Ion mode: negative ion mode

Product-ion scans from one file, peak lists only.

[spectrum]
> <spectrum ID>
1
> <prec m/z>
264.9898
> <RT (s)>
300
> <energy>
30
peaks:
68.9931 ... 54
112.9825 ... 100

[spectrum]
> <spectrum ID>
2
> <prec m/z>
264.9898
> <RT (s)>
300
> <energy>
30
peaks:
68.9935 ... 60
96.8593 ... 40
112.9825 ... 100

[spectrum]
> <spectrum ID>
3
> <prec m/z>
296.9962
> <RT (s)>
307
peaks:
281.0225 ... 3
283.0181 ... 4
285.0151 ... 6
287.0110 ... 20
289.0088 ... 11
291.0063 ... 12
293.0030 ... 8
294.9993 ... 8
296.9960 ... 100

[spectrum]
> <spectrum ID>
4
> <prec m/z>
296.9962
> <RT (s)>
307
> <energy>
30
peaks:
68.9934 ... 69
112.9822 ... 100

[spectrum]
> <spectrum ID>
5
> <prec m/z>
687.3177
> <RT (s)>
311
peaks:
651.2953 ... 8
652.2976 ... 3
687.3196 ... 100

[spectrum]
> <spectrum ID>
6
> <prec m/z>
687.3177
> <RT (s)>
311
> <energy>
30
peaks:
96.8567 ... 100
96.8638 ... 87

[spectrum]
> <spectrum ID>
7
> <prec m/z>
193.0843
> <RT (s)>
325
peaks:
193.0845 ... 100

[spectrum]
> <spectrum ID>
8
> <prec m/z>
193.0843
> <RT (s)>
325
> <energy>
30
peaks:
90.9306 ... 3
193.0844 ... 100

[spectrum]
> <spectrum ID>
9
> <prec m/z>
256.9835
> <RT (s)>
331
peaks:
237.0116 ... 3
239.0107 ... 4
241.0079 ... 8
243.0050 ... 4
245.0013 ... 7
246.9978 ... 11
248.9958 ... 5
250.9930 ... 6
252.9891 ... 4
256.9834 ... 100

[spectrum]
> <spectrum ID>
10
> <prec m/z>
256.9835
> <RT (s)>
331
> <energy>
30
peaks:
92.9928 ... 100
140.9940 ... 35
208.9819 ... 64
236.9763 ... 86

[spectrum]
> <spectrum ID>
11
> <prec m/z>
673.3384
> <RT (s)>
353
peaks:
655.3273 ... 48
656.3300 ... 15
657.3353 ... 5
673.3384 ... 100

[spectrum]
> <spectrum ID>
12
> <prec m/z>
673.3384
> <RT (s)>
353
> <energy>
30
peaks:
73.3642 ... 78
96.8613 ... 100

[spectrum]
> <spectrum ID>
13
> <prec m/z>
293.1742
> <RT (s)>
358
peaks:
293.1744 ... 100

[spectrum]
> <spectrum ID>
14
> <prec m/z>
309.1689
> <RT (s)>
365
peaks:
309.1688 ... 100

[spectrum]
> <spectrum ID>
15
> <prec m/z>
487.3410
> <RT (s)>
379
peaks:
487.3411 ... 100

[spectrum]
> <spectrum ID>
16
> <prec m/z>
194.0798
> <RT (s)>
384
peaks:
194.0800 ... 100

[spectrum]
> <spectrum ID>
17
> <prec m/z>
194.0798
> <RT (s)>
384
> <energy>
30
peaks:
179.0568 ... 1
194.0795 ... 100

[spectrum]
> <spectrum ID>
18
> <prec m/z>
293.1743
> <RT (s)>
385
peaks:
293.1745 ... 100

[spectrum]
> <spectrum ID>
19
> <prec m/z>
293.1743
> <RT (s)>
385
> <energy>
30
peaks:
193.1580 ... 100
249.1839 ... 40
293.1739 ... 76

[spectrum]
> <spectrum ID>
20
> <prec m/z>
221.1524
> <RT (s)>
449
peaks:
221.1525 ... 100

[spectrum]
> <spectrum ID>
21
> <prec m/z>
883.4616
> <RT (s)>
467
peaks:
883.4637 ... 100

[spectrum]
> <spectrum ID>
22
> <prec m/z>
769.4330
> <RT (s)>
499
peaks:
769.4339 ... 100

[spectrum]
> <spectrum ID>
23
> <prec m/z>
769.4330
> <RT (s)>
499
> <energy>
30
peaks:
209.1143 ... 100

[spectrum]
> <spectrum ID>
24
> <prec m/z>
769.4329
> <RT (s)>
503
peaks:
769.4349 ... 100

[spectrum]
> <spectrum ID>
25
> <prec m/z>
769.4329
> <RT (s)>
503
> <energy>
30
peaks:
209.1161 ... 74
277.2164 ... 100

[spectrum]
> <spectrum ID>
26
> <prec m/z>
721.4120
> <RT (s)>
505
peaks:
721.4125 ... 100

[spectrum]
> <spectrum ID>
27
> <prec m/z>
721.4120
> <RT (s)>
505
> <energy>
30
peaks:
96.8558 ... 48
96.8629 ... 100

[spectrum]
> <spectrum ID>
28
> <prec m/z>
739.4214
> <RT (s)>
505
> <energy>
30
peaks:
207.0998 ... 83
277.2141 ... 100

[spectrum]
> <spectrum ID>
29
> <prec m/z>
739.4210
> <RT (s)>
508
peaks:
721.4125 ... 97
722.4145 ... 42
723.4153 ... 12
724.4218 ... 3
739.4214 ... 100

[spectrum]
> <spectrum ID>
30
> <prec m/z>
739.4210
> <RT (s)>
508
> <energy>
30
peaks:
71.0115 ... 24
96.8598 ... 100
277.2147 ... 41

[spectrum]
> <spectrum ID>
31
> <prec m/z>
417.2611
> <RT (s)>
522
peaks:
417.2615 ... 100

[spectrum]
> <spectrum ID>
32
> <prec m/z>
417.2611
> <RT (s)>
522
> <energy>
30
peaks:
96.8620 ... 100
145.0262 ... 77

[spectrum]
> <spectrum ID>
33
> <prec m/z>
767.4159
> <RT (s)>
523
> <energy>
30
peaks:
96.8588 ... 96
277.2160 ... 100

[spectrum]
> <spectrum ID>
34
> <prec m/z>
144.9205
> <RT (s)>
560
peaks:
143.9205 ... 1
144.9206 ... 100

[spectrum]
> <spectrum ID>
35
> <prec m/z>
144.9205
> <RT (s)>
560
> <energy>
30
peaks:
100.9310 ... 16
115.9176 ... 100

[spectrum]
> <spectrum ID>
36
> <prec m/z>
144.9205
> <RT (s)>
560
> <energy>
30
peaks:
100.9307 ... 28
115.9178 ... 100

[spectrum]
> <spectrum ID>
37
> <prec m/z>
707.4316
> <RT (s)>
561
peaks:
707.4320 ... 100

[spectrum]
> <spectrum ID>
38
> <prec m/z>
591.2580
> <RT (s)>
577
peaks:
591.2586 ... 100

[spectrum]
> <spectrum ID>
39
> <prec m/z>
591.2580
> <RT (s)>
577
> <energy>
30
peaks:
515.2408 ... 100

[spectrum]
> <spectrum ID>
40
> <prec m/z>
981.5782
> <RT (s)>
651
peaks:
981.5803 ... 100
